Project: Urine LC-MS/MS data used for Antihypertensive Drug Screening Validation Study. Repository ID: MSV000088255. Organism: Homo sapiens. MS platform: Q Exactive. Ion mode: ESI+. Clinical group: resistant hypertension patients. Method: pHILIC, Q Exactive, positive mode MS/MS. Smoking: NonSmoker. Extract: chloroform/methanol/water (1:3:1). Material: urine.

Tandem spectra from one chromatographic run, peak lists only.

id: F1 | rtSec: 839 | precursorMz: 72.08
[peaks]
[53.039, 11]
[55.055, 347]
[56.050, 31]
[57.057, 179]
[72.081, 999]
$$$$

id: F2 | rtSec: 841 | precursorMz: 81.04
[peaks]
[53.998, 326]
[54.034, 999]
$$$$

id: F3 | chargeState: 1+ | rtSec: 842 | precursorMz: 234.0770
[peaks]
[62.929, 417]
[83.049, 52]
[140.919, 47]
[144.993, 97]
[155.071, 52]
[187.883, 999]
[210.899, 410]
[217.108, 97]
[234.078, 119]
$$$$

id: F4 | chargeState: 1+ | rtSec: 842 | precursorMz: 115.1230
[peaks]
[55.054, 378]
[57.058, 60]
[72.081, 999]
[74.097, 280]
[98.096, 65]
[115.123, 58]
$$$$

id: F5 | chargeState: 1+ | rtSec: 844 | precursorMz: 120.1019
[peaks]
[56.050, 115]
[58.065, 353]
[70.082, 44]
[74.060, 57]
[84.081, 603]
[102.091, 999]
[120.101, 420]
$$$$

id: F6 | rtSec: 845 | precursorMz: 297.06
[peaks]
[100.024, 270]
[117.040, 424]
[119.019, 304]
[128.953, 999]
[135.050, 492]
[140.056, 146]
[168.051, 155]
[184.045, 309]
[189.024, 169]
[210.025, 164]
$$$$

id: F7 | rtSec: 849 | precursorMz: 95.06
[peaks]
[53.998, 999]
[54.034, 514]
[68.050, 185]
[95.060, 995]
$$$$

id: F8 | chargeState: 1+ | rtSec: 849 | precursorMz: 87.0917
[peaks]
[53.039, 123]
[58.066, 60]
[70.065, 999]
[87.092, 163]
$$$$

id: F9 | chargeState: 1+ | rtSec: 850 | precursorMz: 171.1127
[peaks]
[55.055, 75]
[57.057, 81]
[72.044, 265]
[84.081, 96]
[89.071, 109]
[100.112, 96]
[108.080, 91]
[111.092, 96]
[125.108, 999]
[171.113, 869]
$$$$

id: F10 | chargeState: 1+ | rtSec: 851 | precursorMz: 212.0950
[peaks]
[53.002, 14]
[58.065, 138]
[59.050, 32]
[70.065, 23]
[72.081, 104]
[88.075, 30]
[90.091, 77]
[123.011, 119]
[168.068, 44]
[212.096, 999]
$$$$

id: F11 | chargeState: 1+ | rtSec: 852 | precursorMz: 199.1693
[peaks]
[53.002, 89]
[55.055, 172]
[69.070, 999]
[83.085, 25]
[84.081, 25]
[111.116, 664]
[125.108, 20]
$$$$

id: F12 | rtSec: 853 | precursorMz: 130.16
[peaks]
[57.070, 478]
[74.096, 381]
[80.091, 54]
[111.935, 60]
[130.158, 999]
$$$$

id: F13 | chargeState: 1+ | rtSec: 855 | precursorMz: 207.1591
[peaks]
[55.055, 64]
[57.070, 407]
[89.060, 999]
[101.096, 101]
[124.087, 61]
[133.086, 76]
[151.096, 83]
[165.113, 71]
$$$$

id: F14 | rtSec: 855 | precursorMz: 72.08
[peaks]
[53.039, 22]
[55.055, 373]
[56.050, 24]
[57.057, 200]
[72.081, 999]
$$$$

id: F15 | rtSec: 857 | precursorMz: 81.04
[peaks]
[53.998, 132]
[54.034, 999]
[55.975, 45]
$$$$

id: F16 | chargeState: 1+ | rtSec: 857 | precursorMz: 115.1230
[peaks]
[55.054, 385]
[57.057, 62]
[72.081, 999]
[74.097, 272]
[98.096, 58]
[115.123, 44]
$$$$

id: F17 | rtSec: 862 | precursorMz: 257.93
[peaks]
[56.988, 25]
[58.065, 68]
[72.081, 38]
[90.091, 44]
[123.011, 49]
[124.015, 37]
[142.938, 350]
[212.096, 339]
[213.098, 999]
$$$$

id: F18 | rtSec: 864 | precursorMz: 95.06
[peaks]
[53.998, 999]
[54.034, 407]
[90.044, 37]
[95.060, 313]
$$$$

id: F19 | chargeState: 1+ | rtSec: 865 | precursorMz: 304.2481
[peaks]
[53.002, 75]
[55.054, 140]
[69.070, 819]
[83.085, 35]
[111.117, 999]
[164.920, 40]
[199.169, 112]
$$$$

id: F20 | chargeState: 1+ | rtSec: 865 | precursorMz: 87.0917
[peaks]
[53.039, 128]
[58.066, 66]
[70.065, 999]
[87.092, 141]
$$$$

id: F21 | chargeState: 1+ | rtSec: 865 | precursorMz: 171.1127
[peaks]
[55.055, 88]
[57.058, 48]
[72.044, 221]
[72.081, 77]
[84.081, 85]
[89.071, 93]
[108.080, 90]
[111.092, 87]
[125.108, 999]
[171.113, 780]
$$$$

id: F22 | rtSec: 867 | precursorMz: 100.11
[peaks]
[55.055, 402]
[63.020, 29]
[72.081, 260]
[83.085, 158]
[100.112, 999]
$$$$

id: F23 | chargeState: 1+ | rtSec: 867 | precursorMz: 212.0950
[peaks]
[53.002, 23]
[58.065, 164]
[59.049, 24]
[70.065, 5]
[72.081, 109]
[88.075, 35]
[90.091, 88]
[123.011, 128]
[168.068, 41]
[212.096, 999]
$$$$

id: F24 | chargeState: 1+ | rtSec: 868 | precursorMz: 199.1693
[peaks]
[53.003, 110]
[55.055, 149]
[69.070, 999]
[71.049, 23]
[111.117, 760]
$$$$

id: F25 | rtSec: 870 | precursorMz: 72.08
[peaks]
[53.039, 9]
[55.055, 390]
[56.050, 14]
[57.057, 193]
[72.081, 999]
$$$$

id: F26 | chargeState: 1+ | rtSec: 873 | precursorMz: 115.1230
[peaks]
[55.054, 398]
[57.058, 69]
[72.081, 999]
[74.096, 261]
[98.096, 70]
[115.123, 46]
$$$$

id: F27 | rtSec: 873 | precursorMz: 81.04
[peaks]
[53.998, 293]
[54.034, 999]
$$$$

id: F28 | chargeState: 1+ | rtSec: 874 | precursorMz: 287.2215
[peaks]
[53.003, 66]
[55.055, 193]
[68.042, 37]
[69.070, 999]
[83.086, 58]
[111.116, 987]
[144.927, 96]
[155.150, 48]
$$$$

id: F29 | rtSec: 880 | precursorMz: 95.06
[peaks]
[53.998, 999]
[54.034, 466]
[68.050, 114]
[71.061, 46]
[95.060, 892]
$$$$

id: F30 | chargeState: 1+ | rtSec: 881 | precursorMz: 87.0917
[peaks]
[53.039, 117]
[58.066, 75]
[70.065, 999]
[87.092, 162]
$$$$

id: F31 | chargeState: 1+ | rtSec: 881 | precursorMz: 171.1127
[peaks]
[55.055, 125]
[57.058, 81]
[72.045, 245]
[84.081, 98]
[89.071, 99]
[100.111, 91]
[108.080, 95]
[111.092, 95]
[125.108, 999]
[171.113, 938]
$$$$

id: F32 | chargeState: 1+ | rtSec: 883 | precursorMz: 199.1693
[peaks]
[53.002, 78]
[55.055, 158]
[57.070, 26]
[69.070, 999]
[83.085, 34]
[84.081, 24]
[111.116, 740]
[158.153, 35]
$$$$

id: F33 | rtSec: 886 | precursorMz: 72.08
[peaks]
[53.039, 11]
[55.055, 320]
[56.050, 26]
[57.058, 160]
[72.081, 999]
$$$$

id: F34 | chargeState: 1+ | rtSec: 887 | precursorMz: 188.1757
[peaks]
[64.927, 110]
[67.968, 41]
[72.044, 42]
[72.081, 999]
[100.075, 637]
[103.023, 44]
[123.965, 217]
[145.175, 42]
[171.150, 270]
[188.176, 267]
$$$$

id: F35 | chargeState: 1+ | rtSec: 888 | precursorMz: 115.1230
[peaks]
[55.054, 376]
[57.057, 61]
[72.081, 999]
[74.097, 231]
[98.096, 56]
[115.123, 58]
$$$$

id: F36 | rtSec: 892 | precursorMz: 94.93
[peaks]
[53.998, 999]
[54.034, 481]
[68.050, 218]
[91.899, 46]
[94.929, 262]
$$$$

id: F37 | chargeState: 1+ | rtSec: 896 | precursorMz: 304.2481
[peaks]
[53.003, 56]
[55.055, 131]
[69.070, 802]
[83.086, 38]
[111.117, 999]
[199.168, 131]
$$$$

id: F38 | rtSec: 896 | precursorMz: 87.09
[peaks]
[53.039, 121]
[58.066, 55]
[70.065, 999]
[87.092, 160]
$$$$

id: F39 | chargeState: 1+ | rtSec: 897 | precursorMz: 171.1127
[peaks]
[55.055, 84]
[57.058, 98]
[72.045, 210]
[72.081, 42]
[84.081, 93]
[89.071, 111]
[100.111, 44]
[108.080, 91]
[125.107, 999]
[171.113, 680]
$$$$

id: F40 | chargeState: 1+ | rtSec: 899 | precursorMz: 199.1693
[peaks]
[53.002, 94]
[55.054, 143]
[69.070, 999]
[74.096, 25]
[83.085, 20]
[111.116, 665]
[158.153, 22]
$$$$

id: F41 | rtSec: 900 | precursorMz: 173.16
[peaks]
[73.887, 72]
[86.097, 999]
[87.058, 68]
[151.924, 76]
[156.139, 267]
$$$$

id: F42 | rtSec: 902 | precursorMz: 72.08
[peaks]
[53.039, 11]
[55.055, 378]
[56.050, 24]
[57.057, 195]
[72.081, 999]
$$$$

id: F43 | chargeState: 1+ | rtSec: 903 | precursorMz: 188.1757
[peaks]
[58.066, 79]
[64.927, 108]
[68.885, 47]
[72.081, 999]
[100.075, 689]
[114.091, 48]
[123.965, 210]
[165.891, 53]
[171.150, 211]
[188.177, 380]
$$$$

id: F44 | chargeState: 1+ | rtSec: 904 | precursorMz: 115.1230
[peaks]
[55.054, 323]
[57.057, 71]
[72.081, 999]
[74.096, 256]
[98.096, 72]
[115.123, 61]
$$$$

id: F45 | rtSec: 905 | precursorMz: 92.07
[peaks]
[56.050, 229]
[74.060, 999]
[86.054, 36]
[92.071, 361]
$$$$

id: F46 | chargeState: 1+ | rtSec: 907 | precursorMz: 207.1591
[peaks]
[50.963, 40]
[55.055, 280]
[57.070, 398]
[67.082, 47]
[89.060, 999]
[101.096, 71]
[133.086, 58]
[151.096, 63]
$$$$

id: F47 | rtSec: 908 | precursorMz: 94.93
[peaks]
[53.998, 999]
[54.034, 486]
[68.050, 227]
[85.008, 45]
[94.929, 392]
$$$$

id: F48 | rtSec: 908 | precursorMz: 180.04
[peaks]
[56.965, 999]
[97.991, 36]
[105.033, 116]
[116.002, 131]
[134.012, 24]
$$$$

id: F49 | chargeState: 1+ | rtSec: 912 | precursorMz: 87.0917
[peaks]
[53.039, 125]
[58.066, 67]
[70.065, 999]
[87.092, 130]
$$$$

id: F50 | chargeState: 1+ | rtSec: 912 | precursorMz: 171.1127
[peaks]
[55.054, 100]
[57.057, 95]
[72.045, 217]
[72.081, 52]
[84.081, 96]
[89.071, 156]
[108.080, 103]
[111.092, 50]
[125.108, 999]
[171.113, 788]
$$$$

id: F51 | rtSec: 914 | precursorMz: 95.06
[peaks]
[53.998, 788]
[54.034, 420]
[68.050, 126]
[95.060, 999]
$$$$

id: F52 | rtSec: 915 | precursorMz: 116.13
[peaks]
[55.054, 27]
[56.050, 24]
[56.058, 32]
[58.066, 999]
[59.073, 473]
[70.065, 44]
[72.081, 133]
[73.084, 68]
[84.081, 42]
$$$$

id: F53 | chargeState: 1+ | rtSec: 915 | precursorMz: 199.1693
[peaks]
[53.002, 106]
[55.054, 185]
[69.070, 999]
[83.086, 25]
[84.081, 30]
[111.116, 648]
$$$$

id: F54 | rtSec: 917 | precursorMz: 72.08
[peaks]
[53.039, 10]
[55.055, 339]
[56.050, 29]
[57.058, 179]
[72.081, 999]
$$$$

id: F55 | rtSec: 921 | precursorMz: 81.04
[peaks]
[53.998, 111]
[54.034, 999]
$$$$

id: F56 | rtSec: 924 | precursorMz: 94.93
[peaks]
[53.998, 999]
[54.034, 523]
[54.978, 44]
[68.050, 95]
[94.929, 561]
$$$$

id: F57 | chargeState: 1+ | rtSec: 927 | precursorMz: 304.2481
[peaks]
[53.002, 59]
[55.055, 117]
[69.070, 773]
[83.086, 28]
[111.116, 999]
[199.169, 129]
$$$$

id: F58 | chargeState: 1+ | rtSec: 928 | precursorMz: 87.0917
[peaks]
[53.039, 131]
[58.066, 69]
[70.065, 999]
[87.092, 159]
$$$$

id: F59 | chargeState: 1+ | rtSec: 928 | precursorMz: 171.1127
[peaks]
[55.055, 90]
[57.057, 104]
[72.045, 261]
[72.081, 51]
[84.081, 96]
[89.071, 127]
[108.080, 111]
[111.092, 128]
[125.108, 999]
[171.113, 867]
$$$$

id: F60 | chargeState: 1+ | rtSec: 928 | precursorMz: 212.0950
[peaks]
[53.002, 17]
[58.065, 171]
[59.049, 33]
[70.065, 15]
[72.081, 124]
[88.076, 41]
[90.091, 102]
[123.011, 137]
[168.068, 41]
[212.096, 999]
$$$$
